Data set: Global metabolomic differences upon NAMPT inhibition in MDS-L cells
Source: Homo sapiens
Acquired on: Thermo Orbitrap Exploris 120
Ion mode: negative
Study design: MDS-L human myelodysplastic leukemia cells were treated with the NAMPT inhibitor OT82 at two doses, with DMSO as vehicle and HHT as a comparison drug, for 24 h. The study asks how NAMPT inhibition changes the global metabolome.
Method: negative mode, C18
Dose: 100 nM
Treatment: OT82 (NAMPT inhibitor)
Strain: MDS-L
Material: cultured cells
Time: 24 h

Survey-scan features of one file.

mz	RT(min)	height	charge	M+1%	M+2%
229.145	2.55	2.7e4	-	-	-
614.358	2.56	2.6e5	-	-	-
544.485	2.56	7.3e4	-	-	-
551.363	2.56	7.0e4	-	-	-
373.297	2.56	6.9e4	-	-	-
137.987	2.56	4.6e4	-	-	-
627.539	2.56	4.2e4	-	-	-
343.267	2.56	4.1e4	-	-	-
295.189	2.56	3.8e4	-	-	-
100.926	2.56	3.2e4	-	-	-
383.317	2.56	6.3e4	-	-	-
117.020	2.56	3.8e4	-	-	-
285.083	2.56	3.8e4	-	-	-
134.047	2.56	3.6e4	-	-	-
845.637	2.56	3.3e4	-	-	-
143.021	2.56	3.3e4	-	-	-
513.355	2.56	3.1e4	-	-	-
339.290	2.57	1.8e5	-	-	-
731.437	2.57	2.7e4	-	-	-
701.539	2.57	5.3e4	-	-	-
241.996	2.57	5.2e4	-	-	-
536.406	2.57	4.6e4	-	-	-
687.578	2.57	4.0e4	-	-	-
155.035	2.57	3.9e4	-	-	-
145.027	2.57	3.8e4	-	-	-
513.366	2.57	2.8e4	-	-	-
187.134	2.57	2.8e4	-	-	-
325.079	2.58	9.8e4	-	-	-
385.100	2.58	5.8e4	-	-	-
473.283	2.58	3.1e4	-	-	-
112.923	2.58	2.8e4	-	-	-
426.187	2.58	6.8e4	-	-	-
157.872	2.58	5.6e4	-	-	-
171.030	2.58	4.1e4	-	-	-
427.182	2.58	3.4e4	-	-	-
451.325	2.58	3.1e4	-	-	-
138.020	2.58	3.0e4	-	-	-
516.391	2.59	3.0e5	1	38	-
678.297	2.59	1.9e5	-	-	-
450.271	2.59	1.8e5	-	-	-
124.002	2.59	1.4e5	-	-	-
534.354	2.59	1.2e5	-	-	-
130.931	2.59	5.9e4	-	-	-
515.282	2.59	3.9e4	-	-	-
227.074	2.59	3.4e4	-	-	-
173.118	2.59	3.3e4	-	-	-
445.336	2.59	3.3e4	-	-	-
116.035	2.59	2.7e4	-	-	-
681.296	2.60	3.0e5	1	32	-
611.384	2.60	1.7e5	-	-	-
251.202	2.60	6.9e4	-	-	-
249.153	2.60	4.3e4	-	-	-
343.268	2.60	3.9e4	-	-	-
409.236	2.60	5.2e4	-	-	-
110.976	2.60	1.1e5	-	-	-
377.299	2.60	8.4e4	-	-	-
240.077	2.60	4.0e4	-	-	-
141.924	2.60	3.6e4	-	-	-
181.018	2.60	3.1e4	-	-	-
85.004	2.61	5.2e4	-	-	-
160.912	2.61	4.6e4	-	-	-
243.160	2.61	3.9e4	-	-	-
288.778	2.61	3.6e4	-	-	-
225.796	2.61	3.6e4	-	-	-
313.129	2.61	3.0e4	-	-	-
337.236	2.61	2.7e4	-	-	-
277.217	2.61	2.6e4	-	-	-
392.284	2.61	4.2e4	-	-	-
171.030	2.61	4.1e4	-	-	-
147.019	2.61	3.8e4	-	-	-
75.009	2.62	4.3e4	-	-	-
80.002	2.62	4.0e4	-	-	-
155.035	2.62	4.0e4	-	-	-
239.202	2.62	1.3e5	1	17	-
285.098	2.62	6.5e4	-	-	-
569.497	2.62	5.3e4	-	-	-
146.908	2.62	3.8e4	-	-	-
446.170	2.62	3.7e4	-	-	-
87.045	2.62	2.9e4	-	-	-
285.244	2.63	1.9e5	1	29	-
579.357	2.63	5.3e4	-	-	-
615.539	2.63	2.7e4	-	-	-
194.049	2.63	7.6e4	-	-	-
103.957	2.63	4.5e4	-	-	-
237.099	2.63	3.5e4	-	-	-
261.134	2.63	3.1e4	-	-	-
180.034	2.64	1.8e5	-	-	-
469.293	2.64	6.4e4	-	-	-
614.563	2.64	6.2e4	-	-	-
481.302	2.64	4.6e4	-	-	-
417.211	2.64	4.5e4	-	-	-
359.171	2.64	3.8e4	-	-	-
911.565	2.64	3.5e4	-	-	-
100.926	2.64	3.1e4	-	-	-
211.098	2.64	3.0e4	-	-	-
571.513	2.64	4.8e4	1	55	-
231.051	2.64	4.7e4	-	-	-
128.942	2.64	4.6e4	-	-	-
445.336	2.64	3.9e4	-	-	-
343.140	2.64	3.8e4	-	-	-
303.145	2.64	3.2e4	-	-	-
143.021	2.64	2.8e4	-	-	-
138.020	2.64	2.6e4	-	-	-
159.942	2.64	7.2e4	-	-	-
279.164	2.64	5.3e4	-	-	-
112.999	2.64	4.7e4	-	-	-
116.964	2.64	3.0e4	-	-	-
427.182	2.64	2.9e4	-	-	-
818.592	2.65	3.2e4	-	-	-
408.312	2.65	2.9e4	-	-	-
241.217	2.65	2.1e5	1	21	-
399.975	2.65	4.2e4	-	-	-
405.304	2.65	2.8e4	-	-	-
357.155	2.65	2.7e4	-	-	-
131.035	2.66	7.6e4	-	-	-
168.034	2.66	6.0e4	-	-	-
671.297	2.66	5.2e4	-	-	-
201.113	2.66	4.9e4	-	-	-
289.129	2.66	4.9e4	-	-	-
395.293	2.66	4.5e4	-	-	-
185.045	2.66	4.0e4	-	-	-
137.892	2.66	4.0e4	-	-	-
275.114	2.66	3.6e4	-	-	-
515.281	2.66	3.5e4	-	-	-
255.124	2.66	3.4e4	-	-	-
702.597	2.66	1.2e5	-	-	-
422.328	2.66	1.1e5	-	-	-
241.072	2.66	8.9e4	-	-	-
204.973	2.66	6.9e4	-	-	-
212.979	2.66	5.9e4	-	-	-
765.527	2.66	5.3e4	-	-	-
172.958	2.66	3.9e4	-	-	-
257.067	2.66	3.7e4	-	-	-
113.024	2.66	3.7e4	-	-	-
249.153	2.66	3.5e4	-	-	-
442.266	2.66	3.2e4	-	-	-
95.025	2.66	3.0e4	-	-	-
720.497	2.66	2.9e4	-	-	-
75.009	2.67	4.8e4	-	-	-
779.517	2.67	3.9e4	-	-	-
671.351	2.67	3.2e4	-	-	-
612.330	2.67	3.0e4	-	-	-
792.576	2.67	2.9e4	-	-	-
357.192	2.67	2.6e4	-	-	-
69.009	2.67	7.9e4	-	-	-
367.269	2.67	6.2e4	-	-	-
446.170	2.67	4.0e4	-	-	-
127.076	2.67	3.3e4	-	-	-
74.025	2.67	3.2e4	-	-	-
746.513	2.67	3.1e4	-	-	-
96.020	2.67	3.0e4	-	-	-
227.056	2.67	2.7e4	-	-	-
702.541	2.67	2.7e4	-	-	-
520.394	2.68	8.6e4	-	-	-
501.398	2.68	5.0e4	-	-	-
169.087	2.68	4.6e4	-	-	-
299.114	2.68	3.9e4	-	-	-
229.145	2.68	3.5e4	-	-	-
585.361	2.68	3.5e4	-	-	-
699.981	2.68	3.2e4	-	-	-
333.156	2.68	3.1e4	-	-	-
122.024	2.68	3.0e4	-	-	-
115.076	2.68	2.8e4	-	-	-
155.071	2.68	4.5e4	-	-	-
189.077	2.68	3.9e4	-	-	-
158.911	2.68	3.4e4	-	-	-
423.331	2.68	3.3e4	-	-	-
213.186	2.68	2.7e4	-	-	-
177.056	2.68	2.6e4	-	-	-
249.985	2.69	5.1e4	-	-	-
261.098	2.69	4.9e4	-	-	-
445.336	2.69	3.6e4	-	-	-
475.382	2.69	2.8e4	-	-	-
180.957	2.69	4.9e4	-	-	-
157.872	2.69	5.7e4	-	-	-
369.267	2.69	3.7e4	-	-	-
309.205	2.70	2.3e5	-	-	-
701.594	2.70	2.2e5	-	-	-
120.032	2.70	1.4e5	-	-	-
323.190	2.70	1.1e5	-	-	-
635.474	2.70	9.5e4	1	40	-
633.528	2.70	7.2e4	1	57	-
83.025	2.70	1.3e5	-	-	-
143.021	2.70	3.8e4	-	-	-
153.869	2.70	3.7e4	-	-	-
542.301	2.70	3.4e4	-	-	-
538.387	2.70	2.9e4	-	-	-
429.108	2.71	2.7e5	1	22	17
113.989	2.71	5.1e4	-	-	-
240.077	2.71	5.1e4	-	-	-
71.014	2.71	5.0e4	-	-	-
654.461	2.71	3.8e4	-	-	-
911.565	2.71	3.6e4	-	-	-
146.908	2.71	3.6e4	-	-	-
103.957	2.71	3.5e4	-	-	-
218.852	2.71	3.1e4	-	-	-
393.313	2.71	4.5e4	-	-	-
128.933	2.71	4.3e4	-	-	-
160.911	2.71	3.9e4	-	-	-
201.041	2.71	3.2e4	-	-	-
